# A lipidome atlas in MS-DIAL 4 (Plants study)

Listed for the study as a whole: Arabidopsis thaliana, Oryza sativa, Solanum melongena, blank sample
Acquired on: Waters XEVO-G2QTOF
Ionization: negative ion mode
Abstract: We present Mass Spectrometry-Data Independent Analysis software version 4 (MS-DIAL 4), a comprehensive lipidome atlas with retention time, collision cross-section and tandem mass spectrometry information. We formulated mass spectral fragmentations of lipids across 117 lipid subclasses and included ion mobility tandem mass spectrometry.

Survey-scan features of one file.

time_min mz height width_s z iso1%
4.28 1005.619 1.0e3 7 - -
4.31 828.577 1.1e4 11 1 43
4.31 740.525 5.8e3 9 1 48
4.31 769.548 1.9e3 4 - -
4.33 779.564 7.6e2 3 - -
4.34 1077.603 1.8e3 4 1 72
4.34 1015.596 1.1e3 4 - -
4.34 967.508 1.0e3 9 1 72
4.35 963.626 1.9e4 5 1 55
4.35 749.535 6.9e3 4 1 45
4.35 953.599 4.5e3 4 1 55
4.35 816.575 2.9e3 5 1 75
4.35 178.842 2.5e3 79 - -
4.35 980.616 2.4e3 4 1 41
4.35 790.573 8.6e2 5 - -
4.35 819.548 8.0e2 7 - -
4.35 854.584 7.6e2 13 - -
4.37 100.934 2.1e3 12 - -
4.37 849.575 1.6e3 3 - -
4.37 180.841 1.1e3 22 - -
4.37 839.558 9.0e2 7 - -
4.37 792.537 8.7e2 6 - -
4.38 158.976 2.5e3 11 - -
4.38 713.511 2.2e3 8 - -
4.38 176.843 1.9e3 12 - -
4.38 794.548 1.4e3 4 - -
4.38 766.542 1.2e3 5 1 43
4.38 856.612 9.6e2 6 - -
4.38 970.528 7.8e2 7 - -
4.39 811.559 2.7e3 5 1 62
4.42 804.575 2.2e4 6 1 48
4.42 832.615 2.2e4 5 1 56
4.42 822.586 5.4e3 5 1 52
4.42 849.603 3.1e3 4 - -
4.42 947.598 2.6e3 5 1 52
4.42 786.612 2.6e3 5 1 56
4.42 728.522 2.0e3 4 - -
4.42 817.553 1.5e3 4 - -
4.42 795.561 1.1e3 7 - -
4.45 799.557 1.6e4 6 1 56
4.45 411.385 2.6e3 7 - -
4.45 913.537 2.6e3 5 1 67
4.45 939.520 7.3e2 7 - -
4.47 989.639 5.1e3 7 1 60
4.49 969.511 3.6e3 9 1 53
4.49 1003.493 1.2e3 7 - -
4.49 1019.518 1.2e3 8 - -
4.52 951.512 2.9e5 7 1 76
4.52 1065.488 1.1e4 6 1 98
4.52 965.528 7.4e3 7 1 40
4.52 942.493 1.3e3 8 - -
4.52 1001.539 1.1e3 8 1 81
4.52 1051.438 8.3e2 6 - -
4.54 989.539 2.5e3 9 - -
4.54 991.536 1.8e3 9 - -
4.54 1058.575 7.4e2 9 - -
4.56 814.604 5.6e4 5 1 55
4.56 831.594 1.4e4 7 1 40
4.56 928.582 1.3e4 5 1 66
4.56 830.590 6.9e3 8 - -
4.56 946.450 9.1e2 7 - -
4.60 804.575 9.8e3 6 - -
4.60 806.577 3.8e3 6 1 52
4.60 882.595 2.1e3 7 - -
4.60 866.571 1.6e3 5 - -
4.63 825.572 6.4e3 7 1 50
4.63 856.609 1.6e3 7 1 53
4.64 742.541 6.1e3 5 1 49
4.64 846.631 2.2e3 5 - -
4.64 842.579 9.0e2 6 - -
4.64 863.622 8.4e2 9 - -
4.66 818.590 1.4e3 2 - -
4.66 813.567 1.0e3 3 - -
4.66 732.590 9.1e2 4 1 51
4.66 1022.702 8.0e2 4 - -
4.66 966.648 7.3e2 4 - -
4.67 851.593 1.0e3 4 - -
4.67 966.629 7.6e2 3 1 70
4.68 768.555 3.9e3 3 - -
4.69 695.468 9.5e2 6 - -
4.69 671.463 8.2e2 2 - -
4.69 814.557 1.1e3 4 - -
4.70 367.360 5.2e3 4 1 32
4.70 791.543 1.8e3 4 - -
4.70 793.541 1.4e3 4 1 37
4.70 770.567 1.1e3 3 1 38
4.71 801.573 6.6e3 4 1 67
4.72 367.358 5.0e3 3 1 34
4.72 695.480 1.5e3 5 - -
4.72 581.526 1.3e3 4 1 54
4.72 792.546 9.9e2 4 - -
4.72 762.599 9.4e2 2 1 52
4.72 853.536 7.4e2 3 1 69
4.73 915.549 1.7e3 6 1 52
4.73 803.571 1.4e3 3 - -
4.74 806.589 1.3e3 6 - -
4.75 816.617 1.9e3 6 1 44
4.75 992.662 1.5e3 4 - -
4.75 969.515 1.1e3 5 - -
4.75 968.511 9.6e2 4 - -
